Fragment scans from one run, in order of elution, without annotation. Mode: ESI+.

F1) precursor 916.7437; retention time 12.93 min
[133.0993, 41] | [309.2777, 999] | [310.2854, 149] | [311.2814, 39] | [335.2831, 35] | [446.2791, 31] | [561.3599, 33] | [631.4702, 41] | [737.5232, 38] | [780.5392, 42] | [848.6609, 55] | [913.6720, 81] | [914.6422, 36] | [916.7469, 185]

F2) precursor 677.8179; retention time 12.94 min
[108.0867, 57] | [117.0908, 107] | [233.1771, 53] | [291.2226, 47] | [337.1063, 428] | [338.1165, 41] | [365.1333, 999] | [366.1384, 164] | [438.2818, 41] | [447.2978, 83] | [551.3238, 60] | [607.3898, 160] | [663.4445, 195] | [664.4440, 57]

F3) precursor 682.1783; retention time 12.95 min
[117.0906, 484] | [175.1326, 541] | [186.1232, 304] | [233.1737, 533] | [337.1020, 456] | [365.1327, 999] | [366.1374, 300] | [389.2458, 212] | [447.2916, 370] | [505.3337, 278] | [563.3731, 359] | [621.4166, 240] | [663.4504, 377] | [679.4584, 341]

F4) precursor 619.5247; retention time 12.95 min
[109.0660, 31] | [135.1169, 29] | [159.1332, 27] | [163.1087, 26] | [211.0934, 32] | [216.9147, 28] | [275.1630, 29] | [304.1925, 58] | [309.2866, 30] | [311.2928, 154] | [313.3093, 35] | [617.4761, 38] | [617.5223, 32] | [619.5234, 999]

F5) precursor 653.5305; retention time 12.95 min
[165.0890, 25] | [183.0979, 31] | [195.0989, 43] | [226.9423, 33] | [255.2328, 42] | [256.2286, 26] | [282.2773, 27] | [307.2618, 29] | [337.1027, 999] | [338.1065, 159] | [339.1014, 45] | [395.2989, 25] | [651.5518, 140] | [653.5335, 445]

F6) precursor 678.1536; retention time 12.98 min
[115.0744, 51] | [117.0912, 62] | [157.1205, 79] | [175.1325, 157] | [233.1771, 99] | [337.1021, 494] | [338.1039, 71] | [365.1333, 999] | [366.1393, 237] | [607.3960, 63] | [621.4173, 45] | [663.4442, 177] | [664.4597, 57] | [675.5353, 61]

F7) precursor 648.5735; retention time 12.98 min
[79.0537, 50] | [183.1000, 41] | [193.1221, 46] | [216.9299, 44] | [251.1266, 75] | [255.2315, 627] | [256.2333, 136] | [257.2393, 56] | [283.2640, 287] | [284.2645, 79] | [297.2729, 83] | [337.1026, 999] | [338.1042, 318] | [579.0497, 41]

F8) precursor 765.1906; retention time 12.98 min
[244.1649, 466] | [380.2383, 598] | [389.2491, 999] | [438.7912, 498] | [447.2896, 593] | [467.3059, 685] | [496.3234, 543] | [505.3289, 531] | [525.3513, 797] | [563.3907, 462] | [621.4083, 699] | [737.4904, 546] | [763.5995, 642] | [765.1904, 630]

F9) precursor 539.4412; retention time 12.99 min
[90.9734, 55] | [147.1039, 78] | [151.1328, 82] | [161.1328, 82] | [180.0114, 60] | [227.0900, 55] | [227.1399, 999] | [228.1410, 64] | [282.2742, 79] | [319.0504, 55] | [335.2872, 77] | [338.1071, 57] | [387.2270, 54] | [539.4474, 461]

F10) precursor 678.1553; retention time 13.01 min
[108.0856, 65] | [117.0935, 105] | [175.1344, 120] | [233.1746, 195] | [234.1791, 60] | [337.1007, 646] | [338.1065, 66] | [365.1349, 999] | [366.1397, 226] | [447.2891, 96] | [505.3346, 72] | [563.3684, 75] | [663.4440, 115] | [675.5244, 108]

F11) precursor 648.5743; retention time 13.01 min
[121.1000, 39] | [137.1067, 52] | [183.2148, 37] | [255.2328, 370] | [256.2358, 259] | [283.2626, 197] | [284.2585, 73] | [297.2776, 78] | [298.2898, 61] | [309.2789, 65] | [337.1038, 999] | [338.1110, 201] | [396.2933, 38] | [645.5290, 48]

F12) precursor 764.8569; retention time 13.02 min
[117.0926, 371] | [175.1323, 999] | [233.1731, 726] | [438.2840, 350] | [447.2928, 507] | [467.3042, 379] | [467.8088, 307] | [496.3300, 314] | [505.3361, 559] | [525.3513, 418] | [563.3779, 551] | [679.4573, 539] | [737.4935, 634] | [764.8538, 921]

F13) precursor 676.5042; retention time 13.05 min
[115.0749, 95] | [117.0891, 118] | [157.1214, 85] | [175.1325, 139] | [233.1681, 62] | [337.1022, 414] | [365.1344, 999] | [366.1398, 123] | [389.2625, 101] | [447.2946, 106] | [505.3323, 103] | [563.3737, 58] | [673.5361, 116] | [674.5413, 79]

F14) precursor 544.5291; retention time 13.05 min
[127.1177, 121] | [148.0236, 97] | [159.1153, 89] | [233.0737, 91] | [255.2297, 54] | [283.2643, 999] | [284.2659, 348] | [285.2662, 91] | [309.2764, 65] | [337.1100, 99] | [337.9955, 60] | [525.3881, 55] | [542.5701, 103]

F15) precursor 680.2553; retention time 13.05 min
[115.0741, 136] | [117.0898, 164] | [175.1305, 177] | [233.1746, 269] | [291.2151, 74] | [337.1035, 435] | [338.1068, 116] | [365.1356, 999] | [366.1397, 154] | [389.2502, 186] | [447.2908, 255] | [505.3336, 184] | [563.3736, 180] | [621.4111, 235]

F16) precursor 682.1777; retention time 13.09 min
[157.1208, 250] | [175.1316, 583] | [186.1233, 358] | [233.1727, 653] | [291.2155, 282] | [337.1042, 578] | [365.1353, 999] | [366.1382, 292] | [389.2516, 399] | [447.2914, 518] | [505.3327, 444] | [563.3735, 346] | [621.4150, 336] | [679.4587, 349]

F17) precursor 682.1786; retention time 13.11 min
[117.0901, 360] | [175.1321, 594] | [186.1231, 343] | [233.1741, 583] | [291.2144, 236] | [337.1036, 497] | [365.1348, 999] | [366.1381, 286] | [389.2504, 317] | [447.2927, 363] | [505.3319, 347] | [563.3738, 330] | [621.4190, 343] | [679.4565, 257]

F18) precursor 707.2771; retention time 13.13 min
[184.0733, 300] | [243.0990, 59] | [255.2271, 80] | [311.2916, 51] | [365.1349, 999] | [366.1371, 256] | [411.3599, 53] | [412.3589, 62] | [503.3088, 47] | [664.4571, 47] | [686.8035, 164] | [687.1310, 136] | [687.4603, 125] | [705.5584, 94]

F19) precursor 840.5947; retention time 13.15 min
[117.0918, 216] | [175.1311, 360] | [233.1724, 147] | [325.2183, 179] | [430.9131, 165] | [495.3296, 152] | [498.8947, 171] | [525.3525, 149] | [563.3826, 178] | [680.4670, 148] | [680.6423, 220] | [837.6561, 253] | [837.7357, 192] | [838.6364, 999]

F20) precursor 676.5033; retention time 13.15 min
[117.0911, 36] | [157.1212, 30] | [175.1304, 44] | [226.9506, 49] | [233.1740, 43] | [337.1039, 380] | [338.1074, 107] | [365.1350, 999] | [366.1377, 124] | [389.2455, 49] | [390.2542, 33] | [448.2930, 36] | [673.5300, 29] | [674.5456, 30]

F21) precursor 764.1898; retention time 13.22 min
[99.0786, 207] | [117.0916, 188] | [175.1299, 144] | [184.0729, 999] | [185.0769, 222] | [233.1683, 226] | [447.2844, 172] | [496.3316, 114] | [505.3300, 253] | [563.3817, 183] | [621.4150, 125] | [760.5836, 482] | [761.5823, 482] | [762.5880, 154]

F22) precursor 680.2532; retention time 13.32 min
[175.1311, 34] | [233.1739, 21] | [337.1036, 481] | [338.1101, 109] | [339.1103, 34] | [365.1354, 999] | [366.1388, 248] | [367.1409, 47]

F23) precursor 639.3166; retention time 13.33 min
[178.1200, 55] | [306.9127, 49] | [325.1955, 835] | [326.2007, 305] | [337.1036, 999] | [338.1117, 132] | [339.1105, 70] | [343.2209, 53] | [365.1220, 52] | [408.9296, 55] | [443.2371, 49] | [448.6914, 52] | [485.6897, 53] | [577.6945, 58]

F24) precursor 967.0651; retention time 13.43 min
[81.0338, 75] | [165.0938, 130] | [185.0935, 152] | [256.1474, 90] | [263.1815, 101] | [276.1739, 106] | [390.9844, 76] | [415.2224, 127] | [503.2698, 88] | [622.4871, 89] | [741.4554, 92] | [837.5470, 82] | [922.0152, 999] | [922.9979, 152]

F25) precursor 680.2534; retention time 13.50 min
[199.1067, 42] | [337.1004, 671] | [338.1077, 147] | [339.1039, 42] | [365.1340, 999] | [366.1406, 249] | [367.1389, 39] | [415.0493, 46] | [488.7493, 40] | [495.7584, 42] | [520.7597, 45] | [549.8594, 48] | [584.3111, 40] | [630.0665, 42]

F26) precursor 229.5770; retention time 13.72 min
[96.0819, 72] | [97.9880, 62] | [105.0337, 999] | [106.0376, 134] | [113.9646, 116] | [131.9776, 68] | [136.9215, 63] | [148.9869, 72] | [149.0583, 232] | [164.9846, 82] | [183.9250, 63] | [208.9587, 65] | [209.9208, 68] | [215.0228, 225]

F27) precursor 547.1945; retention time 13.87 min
[115.9619, 159] | [148.0475, 79] | [233.0708, 304] | [261.1050, 70] | [262.8929, 69] | [267.0572, 74] | [318.8385, 67] | [337.1029, 999] | [338.1054, 289] | [388.8813, 101] | [445.0823, 83] | [484.1073, 88] | [516.5114, 87] | [526.7581, 81]

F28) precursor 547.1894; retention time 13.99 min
[133.9697, 45] | [151.9833, 36] | [233.0789, 114] | [259.0511, 54] | [314.9361, 35] | [337.0993, 999] | [338.1104, 210] | [362.0117, 37] | [377.1059, 36] | [395.9792, 44] | [468.7740, 37] | [470.9842, 35] | [502.9658, 36] | [536.2061, 49]

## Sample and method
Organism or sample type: Homo sapiens
MS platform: maXis
Study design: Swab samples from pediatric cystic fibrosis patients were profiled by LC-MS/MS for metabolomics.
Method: maXis LC-MS/MS
Clinical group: pediatric cystic fibrosis
Data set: Pediatric CF samples
Repository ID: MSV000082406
